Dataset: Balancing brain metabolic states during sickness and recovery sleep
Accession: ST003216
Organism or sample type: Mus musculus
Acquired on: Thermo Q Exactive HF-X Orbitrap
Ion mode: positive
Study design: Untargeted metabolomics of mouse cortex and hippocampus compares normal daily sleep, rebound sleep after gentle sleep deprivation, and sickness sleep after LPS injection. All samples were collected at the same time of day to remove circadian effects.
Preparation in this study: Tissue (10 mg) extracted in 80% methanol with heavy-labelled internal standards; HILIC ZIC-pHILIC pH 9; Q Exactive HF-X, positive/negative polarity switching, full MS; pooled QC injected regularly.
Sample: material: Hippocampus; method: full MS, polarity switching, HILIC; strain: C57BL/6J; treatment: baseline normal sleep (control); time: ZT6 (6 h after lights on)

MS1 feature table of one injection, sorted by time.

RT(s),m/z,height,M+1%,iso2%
320,132.1019,1.9e6,-,-
320,193.1335,5.1e5,-,-
320,184.0604,2.9e5,-,-
320,412.2026,2.7e5,-,-
321,166.0974,1.2e6,-,-
321,301.1391,2.7e5,-,-
323,204.1230,5.5e6,-,-
324,125.0709,4.9e6,-,-
324,135.1015,3.7e6,-,-
324,219.0974,3.5e6,10,-
324,144.1019,1.3e6,8,-
324,190.0498,6.2e5,23,-
324,212.0892,5.3e5,-,-
324,169.0842,3.0e5,-,-
325,212.0982,1.4e6,-,-
325,212.1021,4.3e5,-,-
326,254.1231,4.6e5,-,-
326,545.4599,4.1e5,-,-
327,122.0811,1.6e6,-,-
328,171.1127,6.0e6,-,-
328,194.0845,5.5e6,-,-
328,239.1388,4.9e6,-,-
328,85.0760,3.1e6,-,-
328,83.0603,1.8e6,-,-
328,101.0709,1.5e6,-,-
328,237.0966,1.1e6,-,-
328,110.0712,6.5e5,-,-
328,84.0556,6.0e5,-,-
328,112.0868,5.9e5,-,-
328,212.0694,3.7e5,-,-
328,97.0760,3.6e5,-,-
329,219.0862,1.8e6,9,-
331,130.0498,5.0e6,-,-
331,190.0902,6.4e5,-,-
332,84.0444,1.0e6,-,-
332,172.0603,6.3e5,-,-
334,292.1498,3.1e5,-,-
334,256.1652,2.7e5,-,-
338,212.0984,1.1e6,-,-
338,212.1192,4.2e5,-,-
338,194.0482,3.4e5,-,-
341,84.0443,9.4e5,-,-
341,280.1387,8.4e5,-,-
341,131.0532,2.5e5,-,-
342,112.0505,3.1e6,4,-
342,212.0899,6.3e5,-,-
342,313.1753,3.9e5,-,-
343,98.0712,1.0e6,-,-
343,228.0976,6.1e5,12,-
343,112.0868,5.8e5,-,-
343,140.0818,4.0e5,-,-
343,85.0760,3.8e5,-,-
343,342.2018,2.6e5,-,-
344,129.0658,4.0e5,-,-
345,184.0636,4.0e5,-,-
346,92.1102,1.1e6,-,-
346,383.3149,2.7e5,-,-
348,148.0603,1.2e6,-,-
348,212.0887,7.1e5,-,-
348,169.1222,3.3e5,-,-
348,102.0549,3.0e5,-,-
349,119.0853,2.8e5,-,-
350,86.0963,2.6e6,-,-
350,98.0712,1.7e6,-,-
350,112.0868,8.0e5,-,-
350,240.1420,5.9e5,-,-
350,140.0818,5.7e5,-,-
350,126.0661,4.0e5,-,-
350,215.0941,2.6e5,-,-
350,73.0759,2.6e5,-,-
352,125.0709,4.2e6,-,-
352,92.1101,4.1e6,-,-
352,135.1014,3.4e6,-,-
352,262.1645,3.0e6,15,-
352,241.1544,2.1e6,-,-
352,144.9821,1.3e6,-,-
352,127.0726,3.9e5,-,-
353,79.0212,5.4e5,-,-
353,205.0816,2.8e5,-,-
353,122.0964,2.6e5,-,-
354,162.0759,3.8e6,-,-
354,489.3973,3.0e5,-,-
355,85.0283,1.7e6,-,-
355,204.1165,7.9e5,-,-
355,239.1058,3.4e5,-,-
358,98.0712,1.3e6,-,-
358,204.0999,1.3e6,-,-
358,132.1041,8.5e5,-,-
358,212.1194,7.7e5,-,-
358,204.1453,7.0e5,-,-
358,210.0792,2.7e5,-,-
359,322.1062,9.2e5,-,-
359,212.0895,7.7e5,-,-
359,118.0962,5.5e5,-,-
359,139.1319,5.2e5,-,-
359,201.0868,3.7e5,-,-
359,180.1593,3.5e5,-,-
359,343.1890,3.3e5,-,-
360,204.1464,1.2e6,-,-
360,112.0868,7.5e5,-,-
360,212.0865,4.7e5,-,-
360,215.0940,3.8e5,-,-
360,111.0552,3.6e5,-,-
360,73.0759,3.3e5,-,-
361,138.1156,2.7e6,-,-
361,204.1285,1.4e6,-,-
361,84.0443,1.1e6,-,-
361,204.0982,9.6e5,11,13
361,463.1454,5.0e5,-,-
361,180.1455,3.3e5,-,-
361,242.1577,3.0e5,-,-
362,157.0607,2.8e6,7,-
362,85.0283,2.8e6,4,-
362,146.9803,5.1e5,-,-
362,132.1150,3.7e5,-,-
362,370.2330,3.3e5,-,-
363,145.0494,1.0e6,-,-
363,144.1018,7.0e5,-,-
363,205.1205,6.6e5,-,-
363,144.1382,6.3e5,-,-
363,132.0991,4.8e5,-,-
363,132.1061,2.6e5,-,-
365,137.0457,5.1e6,-,-
365,116.0705,1.2e6,-,-
365,118.0966,4.6e5,-,-
365,139.1325,3.4e5,-,-
365,134.0447,2.8e5,-,-
365,377.2502,2.6e5,-,-
366,332.1463,4.6e5,-,-
366,159.0651,4.0e5,-,-
367,204.1274,1.3e6,-,-
367,118.0883,5.0e5,-,-
367,339.1635,4.5e5,-,-
367,319.1148,4.3e5,-,-
367,204.1318,4.2e5,-,-
367,304.1151,2.7e5,-,-
368,83.0603,7.6e5,-,-
368,329.0046,5.4e5,-,-
368,223.0340,5.4e5,-,-
369,201.0521,4.0e6,4,-
371,137.0576,7.6e5,-,-
371,212.1208,6.3e5,-,-
372,130.0862,9.7e5,-,-
372,137.0335,9.0e5,-,-
374,124.0968,2.2e6,-,-
374,212.0701,7.7e5,-,-
374,171.1378,4.1e5,-,-
374,137.0407,4.0e5,-,-
375,83.0603,8.0e5,-,-
375,269.0957,3.7e5,-,-
375,269.0511,3.4e5,-,-
376,139.0501,3.4e6,-,-
376,480.1751,8.2e5,-,-
376,178.0723,2.9e5,-,-
376,186.1124,2.7e5,-,-
377,372.1509,3.6e6,15,-
377,291.0696,2.1e6,13,-
377,400.1821,1.8e6,21,-
377,307.0434,1.3e6,15,10
377,270.0850,9.8e5,13,-
377,350.2063,3.6e5,-,-
377,241.1197,3.4e5,-,-
377,373.0613,3.4e5,-,-
377,174.1488,3.1e5,-,-
377,446.1193,3.0e5,-,-
377,390.1614,2.8e5,-,-
378,138.0428,4.0e6,5,-
378,67.2707,7.6e5,-,-
378,119.0352,6.3e5,-,-
378,67.2713,6.1e5,-,-
378,91.1069,4.4e5,-,-
378,439.1931,3.2e5,-,-
378,141.1233,2.7e5,-,-
379,407.1993,2.9e6,11,-
379,559.1501,1.2e6,33,-
379,110.0349,8.3e5,-,-
379,502.1571,3.3e5,-,-
379,575.1241,2.8e5,-,-
380,212.0902,1.4e6,-,-
380,137.0506,6.2e5,-,-
380,269.0792,5.5e5,-,-
380,688.1551,4.6e5,-,-
380,137.0530,2.6e5,-,-
381,137.0596,1.4e6,-,-
381,132.1049,2.9e5,-,-
383,137.0331,1.6e6,-,-
383,139.1158,4.2e5,-,-
383,139.1061,4.0e5,-,-
383,155.1066,3.5e5,-,-
384,133.0317,4.2e6,-,-
384,125.0709,3.3e6,-,-
384,83.0603,1.1e6,-,-
384,137.0587,1.1e6,-,-
385,158.0678,1.9e6,-,-
386,139.0502,4.1e6,6,-
386,210.1335,2.5e6,12,-
386,418.1384,6.5e5,-,-
386,173.0920,5.4e5,-,-
386,352.1233,3.9e5,-,-
387,424.1522,7.2e5,-,-
387,155.0104,5.2e5,-,-
387,194.0481,3.4e5,-,-
387,119.0161,2.7e5,-,-
388,392.1480,1.2e6,15,-
388,212.0893,1.0e6,-,-
388,215.0941,4.1e5,-,-
388,213.1232,3.6e5,-,-
389,248.1490,4.4e6,9,-
389,125.0709,3.5e6,-,-
389,122.0811,2.2e6,-,-
389,83.0603,9.0e5,-,-
389,222.1252,7.4e5,-,-
389,356.1167,2.9e5,-,-
390,135.1015,3.1e6,-,-
390,152.0541,2.9e6,6,-
390,104.0528,2.6e6,-,-
390,155.0751,1.7e6,-,-
390,156.0559,6.7e5,-,-
390,102.0549,6.6e5,-,-
390,150.0432,4.6e5,-,-
392,190.1073,4.1e6,8,-
392,140.0443,5.7e5,-,-
392,151.0578,4.8e5,-,-
392,91.0397,3.7e5,-,-
392,268.1038,3.7e5,-,-
393,109.0633,4.7e6,-,-
393,155.0688,4.6e6,-,-
393,107.0654,9.8e5,-,-
393,157.0714,8.8e5,-,-
394,367.1595,3.8e5,-,-
394,361.1456,3.1e5,-,-
395,175.0713,1.3e6,-,-
395,158.0447,5.2e5,-,-
396,156.0684,6.7e5,-,-
397,156.0887,5.0e5,-,-
398,224.1127,4.5e6,8,-
401,261.1442,5.8e5,-,-
403,491.2526,1.6e6,24,-
404,140.1433,4.5e6,8,-
404,246.1301,2.7e6,20,-
404,177.0869,4.0e5,-,-
404,203.1026,3.7e5,-,-
405,217.1069,2.8e6,-,-
406,125.0709,2.9e6,-,-
406,218.1134,5.4e5,-,-
406,125.0960,4.1e5,-,-
406,113.0345,2.9e5,-,-
407,206.1386,9.6e5,-,-
407,171.1016,3.9e5,-,-
407,158.0811,3.1e5,-,-
407,416.1844,2.8e5,-,-
408,212.0893,1.1e6,-,-
408,196.0802,5.3e5,-,-
408,244.1289,4.0e5,-,-
408,110.0712,3.0e5,-,-
410,245.1605,9.6e5,15,-
410,212.0687,7.7e5,-,-
410,132.0807,4.3e5,-,-
410,295.1284,3.3e5,-,-
411,487.1775,1.2e6,18,-
411,455.1798,1.1e6,15,-
411,146.0599,9.4e5,-,-
411,118.0650,5.3e5,-,-
411,159.0916,5.2e5,-,-
411,126.0548,4.5e5,-,-
411,227.0787,4.3e5,-,-
411,113.0474,2.6e5,-,-
412,144.0807,6.7e5,-,-
412,130.0651,2.6e5,-,-
414,125.0709,3.1e6,-,-
414,124.0967,2.0e6,-,-
414,248.1238,3.5e5,-,-
415,204.0866,3.5e6,8,-
415,186.0760,1.3e6,9,-
415,126.0549,5.6e5,-,-
416,124.0869,5.3e6,-,-
416,284.2944,2.1e6,-,-
416,212.1008,1.1e6,-,-
416,119.0855,9.9e5,-,-
416,222.0970,9.5e5,-,-
416,183.0433,8.2e5,-,-
416,204.0531,4.7e5,-,-
416,714.4679,4.3e5,-,-
416,97.0049,2.8e5,-,-
418,245.0766,2.5e6,8,-
418,209.0556,7.9e5,-,-
418,125.0361,7.4e5,-,-
418,709.0718,4.4e5,-,-
418,155.0450,4.3e5,-,-
418,208.0450,2.8e5,-,-
418,217.1544,2.7e5,-,-
419,713.0659,1.0e6,-,-
419,210.0609,9.8e5,-,-
419,313.9827,8.8e5,27,15
419,711.0688,8.7e5,18,-
419,715.0629,8.5e5,-,-
419,717.0598,5.0e5,-,-
419,312.9863,2.9e5,-,-
419,198.0971,2.7e5,-,-
420,135.1015,2.9e6,-,-
420,148.0967,1.7e6,6,-
421,190.1073,2.6e6,-,-
421,130.0862,1.2e6,-,-
422,124.0870,5.1e6,-,-
422,122.0811,2.5e6,-,-
423,319.1131,4.4e6,12,-
423,144.0655,6.4e5,-,-
423,84.0443,6.0e5,-,-
423,422.1763,4.6e5,-,-
424,254.0802,5.8e5,-,-
424,133.0606,5.2e5,-,-
424,176.1281,2.8e5,-,-
425,152.0566,2.5e6,4,-
425,194.1022,1.8e6,8,-
425,212.1184,5.8e5,-,-
425,436.1919,4.6e5,-,-
425,442.2057,3.6e5,-,-
425,174.1600,3.0e5,-,-
425,226.1072,2.6e5,-,-
425,356.2174,2.5e5,-,-
427,124.1019,8.6e5,-,-
427,212.0714,5.8e5,-,-
427,124.1108,4.2e5,-,-
427,124.1030,3.9e5,-,-
427,329.1736,3.8e5,-,-
427,119.0832,2.8e5,-,-
428,203.1389,8.8e5,-,-
428,124.1026,4.4e5,-,-
428,245.0977,2.6e5,-,-
429,123.0966,1.3e6,-,-
429,166.0723,1.2e6,-,-
429,315.1579,6.7e5,13,-
429,367.1429,5.2e5,21,-
429,616.1759,5.2e5,38,-
429,118.0763,3.7e5,-,-
429,335.1873,3.0e5,-,-
430,84.0807,1.1e6,-,-
430,196.0636,2.7e5,-,-
431,162.0760,2.9e6,6,-
431,212.0891,1.1e6,-,-
431,335.1097,6.5e5,-,-
431,212.1044,3.7e5,-,-
431,378.1325,3.3e5,-,-
432,125.0709,2.6e6,-,-
432,163.0752,3.5e5,-,-
433,175.0577,3.9e5,-,-
434,160.0967,2.3e6,6,-
434,70.0651,1.7e6,-,-
434,282.1460,1.2e6,17,-
434,83.0603,8.6e5,-,-
434,155.0103,3.5e5,-,-
436,116.0601,8.2e5,-,-
437,75.0755,4.6e6,-,-
437,116.0803,1.1e6,-,-
437,212.0684,5.1e5,-,-
437,126.0661,2.8e5,-,-
438,121.0810,4.8e6,-,-
438,116.0677,1.5e6,-,-
438,116.0608,1.4e6,-,-
438,116.0646,3.1e5,-,-
439,122.0726,1.1e6,-,-
439,610.1834,2.9e5,-,-
440,122.0746,1.5e6,-,-
440,141.9991,7.3e5,-,-
440,240.1088,6.1e5,-,-
440,225.1312,3.9e5,-,-
441,327.1579,1.7e6,15,-
441,117.0675,1.1e6,-,-
441,231.1337,5.7e5,-,-
441,122.0794,3.8e5,-,-
441,157.0971,3.6e5,-,-
441,122.1086,3.5e5,-,-
441,194.0478,2.9e5,-,-
441,123.0885,2.8e5,-,-
441,182.1903,2.7e5,-,-
441,116.4350,2.6e5,-,-
442,122.0947,2.2e6,-,-
442,121.0874,1.8e6,-,-
442,198.0888,1.6e6,-,-
442,333.1717,1.3e6,-,-
442,122.0741,1.1e6,-,-
442,237.1475,7.4e5,-,-
442,107.0702,6.3e5,-,-
442,163.1109,3.6e5,-,-
442,122.0908,3.6e5,-,-
442,354.2017,3.1e5,-,-
442,122.1091,3.0e5,-,-
445,116.0807,2.0e6,7,-
445,116.0632,4.7e5,-,-
445,213.0155,4.3e5,-,-
446,119.0854,2.9e5,-,-
447,231.1701,3.1e6,11,-
447,122.0871,1.3e6,-,-
447,134.1175,1.1e6,-,-
447,190.1436,1.0e6,-,-
447,163.0712,3.1e5,-,-
448,146.0811,4.4e6,8,-
448,228.0864,2.7e5,-,-
449,125.0709,2.4e6,-,-
450,70.0651,1.1e6,-,-
